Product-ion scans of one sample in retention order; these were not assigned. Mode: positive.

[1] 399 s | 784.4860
+ 0-8%: 309.2096 769.6361 333.1409 502.1070 264.1273 669.0585 771.0438 441.2636 671.3118 257.1115 384.1497 459.2998 729.0290 723.3924 415.2494 780.5640 782.9256 288.0966 770.4740 507.9304 531.4682. ++ 8-33%: 768.4537 767.4677 769.4668 571.1906 716.2163 411.0581. +++ 33-100%: 784.4811.

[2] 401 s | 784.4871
+ 0-8%: 643.2308 772.1591 405.9655 618.9052. ++ 8-33%: 768.4497 767.4786 769.4522 464.1092 726.0302 395.8895 502.1303 301.1176 414.8962 309.1754 267.0601 457.1837 466.1345 326.9532 385.9578 573.3743 602.2868 528.8555 600.7837 637.7943 672.8419 529.3602 618.4967. +++ 33-100%: 784.4766.

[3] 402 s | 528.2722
++ 8-33%: 433.2350 392.0634 348.0474 351.8250 434.9520 510.1841 116.0239 371.0371 352.0652 262.1140 354.0974 403.2635 414.8658 455.7176 279.2125 271.1027 308.0257 299.1352 385.1620 392.2180 440.7084 362.6720 411.0370 343.9023 521.1191 283.9696 457.1468. +++ 33-100%: 110.0667.

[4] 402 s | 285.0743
+ 0-8%: 154.0373 118.0615 125.0177 100.0143 107.0820 257.0926 93.0555 128.1434 117.0500 189.1530 165.0641 119.8465. +++ 33-100%: 285.0752.

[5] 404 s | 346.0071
+ 0-8%: 307.9741 336.6730 80.8814 335.2949 259.2900 99.9779. ++ 8-33%: 256.0361 112.0933 109.0345 327.0478 112.9906 273.1746 100.9509 111.0821 303.0263 262.9678 304.0188 315.0774 96.9560 300.0191 285.1311 344.1136 294.7222 323.8875 294.2283. +++ 33-100%: 302.0186 258.0219.

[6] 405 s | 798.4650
++ 8-33%: 678.8259 782.4215 683.1239. +++ 33-100%: 781.4275 539.2419 376.0025 131.0842 337.9599 104.0369 405.0927 284.1083 674.1718 103.0345 472.8417 605.3159 235.2654 338.8562 357.1417 627.0526 721.7823 364.0097 649.2377 535.1433 545.0710 519.9078 620.7601 674.2917 417.1844.

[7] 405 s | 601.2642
++ 8-33%: 411.1541 466.1953 393.1229 495.0128 292.2632 302.1225 426.1713 255.1126 287.9900 569.0861 398.1936 248.1783 336.9045 412.1426 526.0776 262.7194 426.8855 108.0843 121.0764 257.1367 323.9099 326.9556 372.9289 443.1391. +++ 33-100%: 601.2637 301.1371 285.1209 300.1440.

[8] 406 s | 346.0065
+ 0-8%: 112.0346 298.9105 302.7979. ++ 8-33%: 317.0443 284.2957 105.0702 264.8102 162.9698 132.9851 96.9534 125.0018 344.1067 305.8911 109.0688 258.0548 264.7166 287.0789 327.1336 112.1002 266.7534 273.8147 301.0302 303.1687 147.1317 303.0178. +++ 33-100%: 302.0198 97.0735.

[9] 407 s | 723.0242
++ 8-33%: 322.1804 364.9626 127.0789 520.2502 350.1620 493.2143 397.2515 421.1738 408.1808 448.1865 120.0515 281.1074 124.1070 591.5755 394.1936 591.9666 282.1472 292.0624 326.0689 281.9288. +++ 33-100%: 367.2247 110.0664 310.1340 368.2224 284.1821 395.2229 549.3002 396.2246.

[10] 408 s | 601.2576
++ 8-33%: 302.1351 411.1589 333.0037 274.1644 412.1483 365.1275 470.7216 93.0404 279.0892 522.2188 408.1342 445.7282 414.9493 300.1362 462.8675 346.0038 491.9325 323.9254 426.0345 311.0684 584.2533 279.8018 304.1197 443.9875 480.9003 297.0741. +++ 33-100%: 601.2545 301.1433.

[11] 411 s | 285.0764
+ 0-8%: 125.0270 106.0304 117.0499 150.0249 137.9997 259.0629 257.0861 222.1114 165.0724 140.0211 109.0170. +++ 33-100%: 285.0755.

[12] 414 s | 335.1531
++ 8-33%: 287.1309 96.0455 129.1074 106.0677 318.1620 119.0664 299.2148 325.1994 315.3898 269.1396 301.1461 317.1390 325.3746. +++ 33-100%: 134.0562 302.1217 333.1283 105.0637 105.9089 131.0512 108.0049 93.0502 99.0408 273.1768.

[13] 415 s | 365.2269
+ 0-8%: 94.0640 335.9297 302.1537 121.0668 276.0092 91.0449 270.2014 273.1188 288.9525 259.0270 105.0661 285.1723 363.2694 97.9651 132.0033 287.1915 330.2079. ++ 8-33%: 346.0037 123.0754 329.2027 302.0104 346.9990 281.1987 293.2124 97.0737 303.2362. +++ 33-100%: 365.2230 269.1915.

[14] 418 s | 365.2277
+ 0-8%: 131.0774 279.9012 129.0696 347.0064. ++ 8-33%: 346.0013 311.2079 123.0810 105.0588 121.0696 145.0969 302.0210 122.0622 99.0415 254.1552 328.1403 108.0829 329.1828 360.9797 112.1040 281.1243 363.2586 97.0515 143.0849 161.0887 319.8832 195.1112. +++ 33-100%: 365.2327 269.1875.

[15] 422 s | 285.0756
+ 0-8%: 104.0469 118.0591 258.0714 265.0400 143.0595 257.0863 144.0621 119.0690 194.0847 259.0848 256.0110 116.0534 105.0970 228.1148 155.0350 115.0316 260.9201. +++ 33-100%: 285.0765.

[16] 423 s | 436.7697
+ 0-8%: 293.1194 291.9740. ++ 8-33%: 299.0857 279.1356 383.1606 420.1720 280.0094 377.1237 392.2021 252.9083 308.1309 358.1750 264.8434 329.8738 425.4257. +++ 33-100%: 133.0785 391.1457 255.1707 350.6683 431.1905 295.0833 342.8792 354.8691.

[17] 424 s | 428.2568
++ 8-33%: 389.1519 323.1573 337.0500 426.1658 144.8210 410.5006. +++ 33-100%: 347.0898 346.0157 303.1161 252.1056 333.1481 360.0757 121.0951 193.0521 364.8045 405.0650 299.0912 424.7948 94.0534 302.0180 119.0620 301.1679 373.1941.

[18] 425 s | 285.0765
+ 0-8%: 125.0065 117.0634 118.0594 104.0536 139.0109 243.0342 259.0953 92.0517 152.0195 207.0949 227.1213 91.0619 127.0035 258.0768 267.0631 257.0717 116.0463 153.0346. +++ 33-100%: 285.0735.

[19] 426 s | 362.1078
+ 0-8%: 261.0461 299.1468 303.0190 345.9891 91.0478 109.0323 275.0537 301.0933 300.0459 169.0915 267.1617 297.2967 268.1511 282.1117 151.0893 258.0236 103.0599 283.1290 316.0593 276.0451. ++ 8-33%: 302.0153 298.1537 274.0523 273.0588 120.0799 112.0940. +++ 33-100%: 362.1074 360.0874.

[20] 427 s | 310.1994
+ 0-8%: 108.0973. ++ 8-33%: 292.1851 277.0643 298.1044. +++ 33-100%: 310.2026 85.0216 91.0460.

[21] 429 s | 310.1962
+ 0-8%: 270.8740. ++ 8-33%: 157.0532 269.1187 92.9401 269.9585. +++ 33-100%: 310.1942.

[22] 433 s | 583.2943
++ 8-33%: 297.1557 120.0752 102.0458 124.0299 483.2425 339.1283 98.0129 489.4083 320.9622 499.8907 111.0770 296.1381 391.7187 316.9763 324.0070 165.0940 450.2048 301.2192 497.2062 546.7763 122.0684 279.1313 302.0101 341.1137 319.1651. +++ 33-100%: 110.0718 129.0976 127.0432.

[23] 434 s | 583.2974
++ 8-33%: 271.8508 102.0597 111.0488 385.1283 93.0379 304.1531 264.2140 129.0611 529.2680 321.1397 112.1068 115.1150 327.1263 384.1825 302.1353 314.1870 432.2708 449.2185 468.9848 546.7903 562.2744 129.1035 423.2180 270.0901 435.7032 356.1255. +++ 33-100%: 110.0668 143.1167.

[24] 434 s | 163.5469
++ 8-33%: 108.0478 110.0074 95.9014 102.0262 99.9599. +++ 33-100%: 122.0258 111.0323 98.9986 101.0150 96.0308 114.0258 95.0557 100.0108 142.0508 124.0245.

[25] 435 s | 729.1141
++ 8-33%: 368.1453 272.1582 297.1609 129.1006 179.0232 313.1195 360.6541 453.2245 299.1315 621.3217 372.1334 124.0571 400.2072 175.1150 143.0354 345.9916 703.8934 270.1051 326.0703 339.1595 480.1535 660.0938 319.1302 335.1363 427.2016. +++ 33-100%: 110.0662 729.1047 112.0889.

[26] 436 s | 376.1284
+ 0-8%: 106.0335 117.0476 116.0377 126.0536 299.1939 313.1750 359.1029 100.0311 279.0192 284.1503 313.0717 317.9636 113.0035 331.1237 345.1690 282.1268 333.1126 177.1123 145.0458 300.0817. ++ 8-33%: 330.1194 144.0450 128.0482 317.1049 341.0999 119.0617 328.9536. +++ 33-100%: 376.1264.

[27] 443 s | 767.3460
+ 0-8%: 502.1996 765.3319 643.2506 345.1676 344.1756 459.1731 443.1589 455.0155 518.8989. ++ 8-33%: 520.1943 501.1826 521.2115 343.1573. +++ 33-100%: 519.1934 767.3491.

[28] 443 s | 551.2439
++ 8-33%: 396.0349 375.2043 113.0174 126.0077 112.0158 296.0581 376.2175 358.2077 517.6565 107.0899 309.1849 298.2240 311.1781 123.0978 284.9347 328.1002 109.0325 332.0854 340.1861 277.0607. +++ 33-100%: 339.1933 357.1987 279.1723 324.0492 124.9959 321.1788 368.0470 327.1844.

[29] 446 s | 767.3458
+ 0-8%: 521.1953 344.1616 502.1937 283.1497 643.2787 459.1688 343.1607 98.0910 343.2558 644.2734 475.1861 731.8271 533.1000 603.3443 400.7956 272.1350 518.5787 550.6122 642.3021 345.1785. ++ 8-33%: 501.1750 765.3073. +++ 33-100%: 519.1887 767.3436 520.1909.

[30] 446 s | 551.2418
++ 8-33%: 279.1657 297.1947 321.1794 281.1827 347.0027 277.0148 286.0830 368.0439 335.1263 152.0124 534.1356 470.7706 95.0025 97.0036 339.2085 107.0877 156.0140 359.2133 112.0101 303.1141 491.1108 94.0672 293.1808. +++ 33-100%: 324.0519 280.1746 396.0304 375.2006 293.0352.

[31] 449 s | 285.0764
+ 0-8%: 91.0485 257.0754 117.0499 143.0649 119.0850 116.0525 126.0210 89.0296 255.0578 105.0620 104.0392 283.0394 195.0941 147.0630 141.0308. +++ 33-100%: 285.0738.

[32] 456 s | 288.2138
+ 0-8%: 104.0461 144.0603 229.1402 91.9184 156.0399 189.9756 85.0176 176.0639 230.1068 259.1285 197.7896. ++ 8-33%: 286.0707 127.0099. +++ 33-100%: 288.2143.

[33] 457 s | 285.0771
+ 0-8%: 117.0493 169.0612 91.0520 164.1666 259.0873 257.1307 230.0830 118.0696 143.0505 115.0818 257.0534 269.0393 104.0411 256.8045 131.9175 104.9764 99.1169. +++ 33-100%: 285.0752.

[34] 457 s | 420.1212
+ 0-8%: 357.1300 376.2496 374.1443 401.1315. ++ 8-33%: 114.0384 330.1204 402.1045 94.0560 144.0412 95.0624 299.1401 377.2297 285.1474 128.0474 115.0416 155.0797 365.1437 116.0428 99.0923 271.0866 296.1358 378.1203 107.0771 186.0454 287.0457 133.9682. +++ 33-100%: 376.1250 377.1311.

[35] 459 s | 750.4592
+ 0-8%: 399.2324 414.2627 145.1028 719.4458 561.3550 127.0727 311.0457 329.1261 682.3959 594.3151 728.0530 618.8522 382.2355 100.0650 109.1008 369.2914. ++ 8-33%: 144.1023 381.2178 102.0812 302.1877 413.2396 560.3475 339.2172 542.3270 307.1812. +++ 33-100%: 592.3615 750.4589 593.3629.

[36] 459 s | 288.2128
+ 0-8%: 100.9969 111.0388 285.1356 85.0272 145.9624 181.0475 118.0639 156.0391 286.0622 173.8688 175.0283 85.0994 256.9198. ++ 8-33%: 259.0705 139.0037. +++ 33-100%: 288.2143.

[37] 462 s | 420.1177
+ 0-8%: 100.0328 377.1274 94.0573 402.1115 332.1132 287.0538 331.1046 145.0441 359.0931 358.0866 233.1727 378.1636 407.7687 418.4985 308.1330 401.1041. ++ 8-33%: 114.0368 128.0473 330.1189 144.0440 116.0471 174.0600. +++ 33-100%: 376.1299.

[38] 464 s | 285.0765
+ 0-8%: 200.0589 241.1342 165.0550 89.0329 257.0918 173.0538 177.0157 126.0249 104.0451 91.0449 125.0125 117.0547 128.0110 263.0785 47.9879 151.9992 259.0675 257.2937 105.0299 89.9994 176.8834 277.9453. ++ 8-33%: 118.0558 119.0725. +++ 33-100%: 285.0738.

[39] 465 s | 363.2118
+ 0-8%: 112.0878 130.0759 131.0747 327.0324 109.9511 291.1605 279.1779 310.1752 253.1517 123.0683 280.1762 287.9964. ++ 8-33%: 269.1857 297.1874 309.1861 327.2045 105.0688 267.1644 281.1706 345.1994 121.0614 95.0525 94.0316 358.0804 97.0705 141.0618. +++ 33-100%: 363.2064 302.0084.

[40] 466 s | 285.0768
+ 0-8%: 104.0559 257.0887 120.0724 117.0563 101.0263 154.0465 89.0354 106.0700 118.0622 98.9895 152.0701 125.0121 116.0405 262.0980 161.9967 258.2708 91.0469. +++ 33-100%: 285.0754.

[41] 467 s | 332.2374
++ 8-33%: 273.1535 98.0968 94.9287 281.0212 283.2743 288.7585. +++ 33-100%: 283.1015 285.0888 297.2175 330.0721 317.1316 104.0376 298.1416 287.1352 292.1094.

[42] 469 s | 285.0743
+ 0-8%: 257.0823 91.0430 117.0564 118.0716 104.0725 99.0030 128.0098 143.0566 168.0132 120.0806 102.0867 255.0677 113.0346 151.9580 258.0959 256.7610 257.3130. +++ 33-100%: 285.0740.

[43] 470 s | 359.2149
++ 8-33%: 326.3412 327.8806 359.2097. +++ 33-100%: 265.1486 343.1882 342.0208 343.0428 113.9689 145.0976 305.1807 119.0545 123.0419 319.2490 107.0827 274.0630 301.1016 136.0862 357.0576.

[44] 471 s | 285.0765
+ 0-8%: 193.0987 126.0123 116.0460 147.0877 139.0469 102.0455 118.0873 259.0810 105.0434 98.9900 119.0546 154.0440 244.0487 149.9982 104.0302 259.9213 175.8785 113.9708. +++ 33-100%: 285.0784.

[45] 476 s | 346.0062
+ 0-8%: 325.0966 328.8987 332.2349 318.8284 266.8359 342.3802. ++ 8-33%: 258.0323 304.0153 99.0861 99.9551 112.0964 296.1127 115.9724 97.0714 312.1211 303.0350 111.0867 309.9744 317.1602 329.9337 177.9751 289.1312 256.9202 97.9788 100.8535 259.0030. +++ 33-100%: 302.0147.

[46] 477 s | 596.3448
+ 0-8%: 126.0862 347.1827 469.2666 150.0876 468.2499 305.1584 271.1459 419.9825 128.0436 186.7860 303.1203 314.0826 527.1995 471.2763 479.5811 332.1084 518.9843. ++ 8-33%: 344.1649 594.3344 593.3287 285.1562 470.2568 346.1819 343.1532 272.1442 286.1498. +++ 33-100%: 596.3449 345.1770.

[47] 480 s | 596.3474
+ 0-8%: 442.8873 460.1385 461.9668. ++ 8-33%: 594.3394 593.3080 285.1360 471.2588 491.9454 271.1436 503.3321 538.8240 347.8062 327.3138 286.1636 593.5981 305.9207 582.2510 347.1751 422.1025 363.9895 579.9528 180.1179 359.1184. +++ 33-100%: 596.3542 344.1643 345.1690 346.1766 470.2867.

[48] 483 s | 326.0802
+ 0-8%: 311.0625 309.0477 289.0298 307.0331 102.0437 249.0909 290.0198 109.9876 292.1757 274.0843 298.9911 283.2626 290.1269 284.0527 99.0893 315.2504 276.8430 287.0793 310.0425 276.1002 256.0640 297.8524 273.1758 292.0605 264.2009 272.2962. ++ 8-33%: 291.1121. +++ 33-100%: 326.0826.

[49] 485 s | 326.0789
+ 0-8%: 102.0453 283.0521 284.0481 280.9020 285.2960 292.2213 292.1000 277.8655 290.0940 308.0290 256.0448 101.0134 309.1648 273.0755 110.9922 265.0412 285.0526 289.0494 127.0341 268.0869 270.0341 308.7342 258.0356 137.9039 137.0495 286.8909. ++ 8-33%: 291.1203. +++ 33-100%: 326.0813.

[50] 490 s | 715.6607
++ 8-33%: 525.2565 382.1833 383.1886 372.1369 341.1382 296.1889 390.1312 309.1555 91.0489 326.1544 324.1164 102.0469 123.0899 289.0039 498.2068 346.1769 496.1915 327.1356 396.1912 354.6628 420.2215 576.7700 313.1465 390.2113. +++ 33-100%: 120.0781 103.0491 295.1600 110.0682.

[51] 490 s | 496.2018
+ 0-8%: 428.9403 384.9352 109.0734 305.1462 421.9912 442.7823 120.0456 347.1253 304.1220 436.1750 478.2147 359.9678 286.0843 317.1247 329.0928 474.8838 269.0901 418.1548 445.8318 301.9448 373.8885 465.1833 283.1101. ++ 8-33%: 301.1125 285.1147 494.1806 357.9441. +++ 33-100%: 303.1326.

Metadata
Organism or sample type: Homo sapiens
MS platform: micrOTOF-Q II
Clinical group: COVID-19 (SARS-CoV-2), hospitalized
Method: reverse phase C18, ESI positive, micrOTOF-Q II
Extract: acetonitrile-methanol (1:1)
Material: blood
Project: Randomized clinical trial for the treatment of moderate to severe cases of the disease caused by the new coronavirus-2019 with chloroquine and placebo versus chloroquine and colchicine
